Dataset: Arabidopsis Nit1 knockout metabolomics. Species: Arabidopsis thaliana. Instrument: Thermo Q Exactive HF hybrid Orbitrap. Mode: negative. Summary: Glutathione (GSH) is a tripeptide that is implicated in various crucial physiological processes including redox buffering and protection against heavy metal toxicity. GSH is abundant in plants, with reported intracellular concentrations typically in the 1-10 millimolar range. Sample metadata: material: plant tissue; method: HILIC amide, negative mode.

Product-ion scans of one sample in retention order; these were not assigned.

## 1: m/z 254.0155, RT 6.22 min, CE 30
strong (>30%): 61.987
medium (5-30%): 213.882

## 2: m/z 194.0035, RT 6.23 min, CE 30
strong (>30%): 79.956
medium (5-30%): 80.964 106.980 194.007

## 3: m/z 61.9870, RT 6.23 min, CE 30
strong (>30%): 61.987

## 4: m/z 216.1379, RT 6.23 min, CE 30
strong (>30%): 52.734 57.012 80.152 113.534 115.777 147.619 151.450 196.384

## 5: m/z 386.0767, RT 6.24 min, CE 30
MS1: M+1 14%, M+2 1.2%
strong (>30%): 194.049

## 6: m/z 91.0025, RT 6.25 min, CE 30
strong (>30%): 64.212 80.290

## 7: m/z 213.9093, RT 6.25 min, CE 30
strong (>30%): 66.965 92.050 148.114 179.206

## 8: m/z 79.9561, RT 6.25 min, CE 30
strong (>30%): 79.956
weak (<5%): 55.872 55.974 74.162 74.695

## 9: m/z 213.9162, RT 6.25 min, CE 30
strong (>30%): 55.007 66.965 73.948 142.997 146.096 148.113

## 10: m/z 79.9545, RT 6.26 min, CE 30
strong (>30%): 79.956

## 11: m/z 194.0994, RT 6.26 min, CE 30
strong (>30%): 79.956
medium (5-30%): 80.964 106.980

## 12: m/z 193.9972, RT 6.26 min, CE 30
strong (>30%): 79.956
medium (5-30%): 80.964 106.980

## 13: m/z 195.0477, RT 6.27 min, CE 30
strong (>30%): 79.956
medium (5-30%): 80.956 106.980

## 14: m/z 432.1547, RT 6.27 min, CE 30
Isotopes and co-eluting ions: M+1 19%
strong (>30%): 194.049
weak (<5%): 79.956

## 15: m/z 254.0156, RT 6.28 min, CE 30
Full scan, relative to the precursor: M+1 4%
strong (>30%): 61.987

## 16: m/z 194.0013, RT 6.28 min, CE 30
strong (>30%): 79.956
medium (5-30%): 80.964 106.980

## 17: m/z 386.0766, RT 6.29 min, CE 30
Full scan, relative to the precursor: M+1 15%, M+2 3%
strong (>30%): 194.049

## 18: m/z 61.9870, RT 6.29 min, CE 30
strong (>30%): 61.987

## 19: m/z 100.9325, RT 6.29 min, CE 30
strong (>30%): 100.932
weak (<5%): 73.029

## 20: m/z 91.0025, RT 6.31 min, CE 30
strong (>30%): 67.924 68.558

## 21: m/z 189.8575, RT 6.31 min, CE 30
strong (>30%): 143.864 161.875
medium (5-30%): 61.987 189.858

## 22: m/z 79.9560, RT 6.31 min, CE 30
strong (>30%): 79.956
weak (<5%): 69.681 70.069

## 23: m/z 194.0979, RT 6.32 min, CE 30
strong (>30%): 79.956
medium (5-30%): 80.964 106.980

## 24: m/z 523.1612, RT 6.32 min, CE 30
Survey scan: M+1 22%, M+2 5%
strong (>30%): 194.049

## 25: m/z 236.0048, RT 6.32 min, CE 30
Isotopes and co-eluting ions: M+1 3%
strong (>30%): 61.987
medium (5-30%): 142.998
weak (<5%): 120.045

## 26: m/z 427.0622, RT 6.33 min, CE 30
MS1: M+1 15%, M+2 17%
strong (>30%): 194.049
weak (<5%): 427.064

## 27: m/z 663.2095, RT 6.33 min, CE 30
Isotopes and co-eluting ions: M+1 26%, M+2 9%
strong (>30%): 194.049

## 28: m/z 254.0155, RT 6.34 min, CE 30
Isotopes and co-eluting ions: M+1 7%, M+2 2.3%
strong (>30%): 61.987

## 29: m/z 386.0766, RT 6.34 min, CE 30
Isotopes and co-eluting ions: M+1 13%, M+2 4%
strong (>30%): 194.049

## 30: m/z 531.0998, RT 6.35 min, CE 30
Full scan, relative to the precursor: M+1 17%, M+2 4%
strong (>30%): 61.987 223.061
medium (5-30%): 71.013 164.047 194.048 213.218
weak (<5%): 115.003 208.038 213.243

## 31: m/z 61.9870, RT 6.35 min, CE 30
strong (>30%): 61.987

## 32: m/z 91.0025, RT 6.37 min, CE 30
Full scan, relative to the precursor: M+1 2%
strong (>30%): 56.028 60.954 60.977 61.005 66.045 71.968 81.072 82.939 84.987

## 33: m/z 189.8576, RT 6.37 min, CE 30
strong (>30%): 143.864 161.875
medium (5-30%): 61.987 189.857

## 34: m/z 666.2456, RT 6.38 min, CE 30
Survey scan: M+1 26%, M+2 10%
strong (>30%): 194.049

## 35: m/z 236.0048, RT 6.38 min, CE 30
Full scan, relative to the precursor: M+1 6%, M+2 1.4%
strong (>30%): 61.987
medium (5-30%): 142.998

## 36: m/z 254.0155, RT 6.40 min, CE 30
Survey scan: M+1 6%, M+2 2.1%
strong (>30%): 61.987

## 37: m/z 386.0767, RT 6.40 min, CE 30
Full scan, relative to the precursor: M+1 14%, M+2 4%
strong (>30%): 194.049

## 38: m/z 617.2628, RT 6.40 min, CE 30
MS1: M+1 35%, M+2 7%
strong (>30%): 120.081 122.060 267.151 287.140 388.204 432.194 450.204 573.273
medium (5-30%): 121.052 152.071 164.071 243.151 255.114 265.135 266.142 267.115 285.125 286.133 311.140 360.173 376.203 406.220 420.193 451.211 543.265 555.263
weak (<5%): 251.120 253.136

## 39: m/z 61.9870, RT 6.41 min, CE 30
strong (>30%): 61.987

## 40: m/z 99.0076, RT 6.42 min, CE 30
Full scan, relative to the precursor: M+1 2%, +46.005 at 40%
strong (>30%): 71.013
medium (5-30%): 78.965 99.008
weak (<5%): 82.004

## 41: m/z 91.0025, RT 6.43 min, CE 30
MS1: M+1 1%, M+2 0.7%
strong (>30%): 55.666 62.180 62.286 73.665 75.128

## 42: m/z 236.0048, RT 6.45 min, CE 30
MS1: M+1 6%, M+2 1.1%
strong (>30%): 61.987
medium (5-30%): 142.998
weak (<5%): 212.765

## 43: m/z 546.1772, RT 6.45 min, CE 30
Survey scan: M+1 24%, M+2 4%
strong (>30%): 194.049

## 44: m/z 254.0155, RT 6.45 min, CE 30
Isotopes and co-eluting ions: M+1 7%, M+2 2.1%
strong (>30%): 61.987

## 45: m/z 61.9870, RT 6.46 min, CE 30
strong (>30%): 61.987

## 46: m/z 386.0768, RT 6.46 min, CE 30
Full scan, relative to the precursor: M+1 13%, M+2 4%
strong (>30%): 194.049

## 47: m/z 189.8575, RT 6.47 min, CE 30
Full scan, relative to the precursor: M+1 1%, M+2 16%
strong (>30%): 143.864 161.875
medium (5-30%): 61.987 189.858

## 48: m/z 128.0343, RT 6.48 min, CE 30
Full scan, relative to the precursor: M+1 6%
strong (>30%): 128.034
weak (<5%): 82.029

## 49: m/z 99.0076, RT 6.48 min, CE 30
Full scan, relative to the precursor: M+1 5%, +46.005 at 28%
strong (>30%): 71.013
medium (5-30%): 78.965 99.008
weak (<5%): 67.098

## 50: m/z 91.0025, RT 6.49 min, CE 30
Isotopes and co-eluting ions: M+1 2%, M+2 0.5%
strong (>30%): 67.138 67.813 81.392 84.093

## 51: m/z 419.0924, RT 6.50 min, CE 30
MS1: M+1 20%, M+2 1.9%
strong (>30%): 215.028
weak (<5%): 157.040 419.091
